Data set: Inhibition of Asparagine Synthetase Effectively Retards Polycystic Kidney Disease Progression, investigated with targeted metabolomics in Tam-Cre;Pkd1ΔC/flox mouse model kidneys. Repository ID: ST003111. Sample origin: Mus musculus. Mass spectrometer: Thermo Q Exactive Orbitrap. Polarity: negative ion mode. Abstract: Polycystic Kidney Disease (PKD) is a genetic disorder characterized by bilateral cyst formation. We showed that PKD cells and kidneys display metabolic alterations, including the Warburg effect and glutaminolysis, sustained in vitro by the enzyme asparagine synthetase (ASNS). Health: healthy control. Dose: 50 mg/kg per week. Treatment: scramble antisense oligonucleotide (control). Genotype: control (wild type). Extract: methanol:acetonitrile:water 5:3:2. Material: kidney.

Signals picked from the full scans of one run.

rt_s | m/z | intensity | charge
43 | 453.978 | 1.5e5 | -
43 | 704.939 | 1.4e5 | -
43 | 836.977 | 1.3e5 | -
43 | 910.992 | 1.1e5 | -
43 | 866.986 | 1.1e5 | -
43 | 496.965 | 8.6e4 | -
43 | 633.958 | 7.1e4 | -
43 | 732.971 | 6.8e5 | 1
43 | 292.966 | 6.5e5 | -
43 | 746.987 | 6.1e5 | -
43 | 636.952 | 4.8e5 | 1
43 | 718.955 | 2.7e5 | -
43 | 570.962 | 2.6e5 | -
43 | 360.953 | 2.1e5 | -
43 | 672.971 | 2.0e5 | -
43 | 844.963 | 1.9e5 | -
43 | 173.104 | 1.9e5 | -
43 | 734.929 | 1.8e5 | -
43 | 652.966 | 1.7e5 | -
43 | 239.997 | 1.1e5 | -
43 | 578.100 | 1.0e5 | -
43 | 714.003 | 9.9e4 | -
43 | 303.987 | 9.9e4 | -
43 | 926.966 | 8.2e4 | -
43 | 565.970 | 8.0e4 | -
43 | 308.980 | 2.1e5 | -
43 | 208.119 | 1.5e5 | -
43 | 912.950 | 1.2e5 | -
43 | 539.978 | 1.2e5 | -
43 | 750.904 | 1.1e5 | -
43 | 928.924 | 1.0e5 | -
43 | 483.968 | 7.4e4 | -
43 | 207.969 | 6.7e4 | -
44 | 221.984 | 1.2e5 | -
44 | 145.098 | 8.9e4 | -
44 | 638.910 | 8.3e4 | -
44 | 840.893 | 7.1e4 | -
44 | 97.041 | 2.6e5 | -
44 | 816.932 | 1.2e5 | -
44 | 556.907 | 7.1e4 | -
44 | 898.934 | 6.3e4 | -
44 | 570.923 | 2.7e5 | -
44 | 234.981 | 9.4e4 | -
44 | 283.264 | 8.3e4 | -
44 | 742.916 | 7.2e4 | -
44 | 616.926 | 7.0e4 | -
44 | 324.953 | 1.4e5 | -
44 | 143.979 | 8.8e4 | -
44 | 654.923 | 7.8e4 | -
44 | 228.049 | 7.5e4 | -
44 | 87.020 | 7.1e4 | -
44 | 65.015 | 6.5e4 | -
45 | 224.978 | 5.4e5 | -
45 | 494.949 | 2.1e5 | -
45 | 308.940 | 2.0e5 | -
45 | 405.962 | 1.5e5 | -
45 | 638.949 | 7.3e4 | -
45 | 922.894 | 6.7e4 | -
45 | 376.927 | 8.6e4 | -
45 | 656.996 | 6.3e4 | -
45 | 99.009 | 1.6e5 | -
46 | 472.946 | 4.9e5 | -
46 | 157.994 | 3.2e5 | -
46 | 141.022 | 1.5e5 | -
46 | 337.974 | 1.4e5 | -
46 | 221.121 | 9.7e4 | -
46 | 443.996 | 6.6e4 | -
46 | 263.013 | 7.2e5 | -
46 | 126.965 | 5.9e5 | -
46 | 508.964 | 2.7e5 | -
46 | 576.952 | 2.6e5 | -
46 | 510.923 | 2.5e5 | -
46 | 222.135 | 2.5e5 | -
46 | 778.934 | 2.2e5 | -
46 | 764.919 | 1.8e5 | 1
46 | 412.946 | 1.5e5 | -
46 | 786.921 | 1.5e5 | -
46 | 430.935 | 1.3e5 | -
46 | 332.958 | 1.2e5 | -
46 | 802.895 | 1.1e5 | -
46 | 375.972 | 1.1e5 | -
46 | 668.940 | 1.0e5 | -
46 | 906.921 | 9.4e4 | -
46 | 572.920 | 9.1e4 | -
46 | 608.957 | 8.4e4 | -
46 | 764.959 | 7.5e4 | -
46 | 141.025 | 7.0e4 | -
46 | 584.939 | 6.9e5 | -
46 | 322.955 | 6.9e5 | -
46 | 516.951 | 6.9e5 | 1
46 | 666.942 | 6.1e5 | -
46 | 346.974 | 5.0e5 | 1
46 | 502.936 | 4.4e5 | 1
46 | 428.977 | 4.0e5 | -
46 | 762.960 | 4.0e5 | -
46 | 748.945 | 3.9e5 | 1
46 | 141.021 | 3.6e5 | -
46 | 166.994 | 3.1e5 | -
46 | 756.932 | 2.7e5 | -
46 | 406.956 | 2.6e5 | -
46 | 682.916 | 2.6e5 | 1
46 | 524.995 | 2.5e5 | -
46 | 652.926 | 2.5e5 | -
46 | 688.945 | 2.4e5 | -
46 | 696.931 | 2.4e5 | -
46 | 510.980 | 2.2e5 | -
46 | 651.971 | 2.1e5 | -
46 | 526.954 | 2.0e5 | -
46 | 488.920 | 2.0e5 | -
46 | 770.947 | 2.0e5 | -
46 | 426.961 | 1.8e5 | -
46 | 406.917 | 1.7e5 | -
46 | 860.937 | 1.5e5 | -
46 | 660.914 | 1.5e5 | -
46 | 854.908 | 1.5e5 | -
46 | 532.925 | 1.3e5 | -
46 | 838.934 | 1.3e5 | -
46 | 458.930 | 1.3e5 | -
46 | 556.945 | 1.3e5 | -
46 | 754.973 | 1.2e5 | -
46 | 788.880 | 1.2e5 | -
46 | 210.963 | 1.2e5 | -
46 | 846.921 | 1.2e5 | -
46 | 512.938 | 1.1e5 | -
46 | 720.913 | 9.8e4 | -
46 | 868.924 | 9.3e4 | -
46 | 862.896 | 8.6e4 | -
46 | 794.909 | 7.9e4 | -
46 | 422.930 | 7.9e4 | -
46 | 622.973 | 7.5e4 | -
46 | 692.861 | 7.4e4 | -
46 | 856.866 | 6.8e4 | -
46 | 364.946 | 6.6e4 | -
46 | 680.957 | 5.9e5 | 1
46 | 442.993 | 5.9e5 | -
46 | 434.948 | 5.6e5 | 1
46 | 390.943 | 5.0e5 | -
46 | 458.967 | 4.6e5 | -
46 | 606.942 | 3.4e5 | 1
46 | 622.915 | 3.3e5 | -
46 | 590.968 | 3.1e5 | -
46 | 248.997 | 3.1e5 | -
46 | 540.970 | 3.0e5 | -
46 | 704.918 | 2.8e5 | -
46 | 674.929 | 2.7e5 | -
46 | 614.928 | 2.5e5 | -
46 | 338.969 | 2.1e5 | -
46 | 772.906 | 2.1e5 | -
46 | 600.912 | 1.8e5 | -
46 | 706.877 | 1.4e5 | -
46 | 586.936 | 1.3e5 | -
46 | 240.992 | 1.3e5 | -
46 | 870.883 | 1.2e5 | -
46 | 414.962 | 1.2e5 | -
46 | 780.893 | 1.0e5 | -
46 | 936.912 | 9.8e4 | -
46 | 141.023 | 8.7e4 | -
46 | 706.917 | 8.5e4 | -
46 | 378.962 | 8.0e4 | -
46 | 160.038 | 7.2e4 | -
46 | 646.934 | 6.8e4 | -
46 | 698.890 | 6.8e4 | -
46 | 630.902 | 6.8e4 | -
46 | 736.927 | 6.8e4 | -
47 | 158.989 | 6.1e5 | -
47 | 278.986 | 5.8e5 | -
47 | 376.963 | 4.7e5 | -
47 | 420.932 | 3.6e5 | -
47 | 592.926 | 3.2e5 | -
47 | 444.951 | 3.0e5 | -
47 | 524.938 | 2.5e5 | -
47 | 608.900 | 2.3e5 | -
47 | 690.903 | 2.3e5 | -
47 | 352.945 | 2.1e5 | -
47 | 540.912 | 2.0e5 | -
47 | 254.968 | 1.8e5 | -
47 | 638.889 | 1.6e5 | -
47 | 518.909 | 1.5e5 | -
47 | 338.929 | 1.5e5 | -
47 | 624.873 | 1.4e5 | -
47 | 578.910 | 1.3e5 | -
47 | 113.993 | 1.2e5 | -
47 | 542.928 | 1.1e5 | -
47 | 758.890 | 1.1e5 | -
47 | 720.892 | 1.1e5 | -
47 | 668.900 | 1.0e5 | -
47 | 328.984 | 1.0e5 | -
47 | 632.918 | 8.6e4 | -
47 | 240.952 | 8.5e4 | -
47 | 586.897 | 8.4e4 | -
47 | 648.892 | 8.1e4 | -
47 | 774.864 | 7.8e4 | -
47 | 564.931 | 7.7e4 | -
47 | 354.943 | 7.4e4 | -
47 | 460.965 | 7.2e4 | -
47 | 662.908 | 6.5e4 | -
47 | 362.948 | 3.0e5 | -
47 | 264.971 | 2.3e5 | -
47 | 294.960 | 2.1e5 | -
47 | 474.941 | 2.1e5 | -
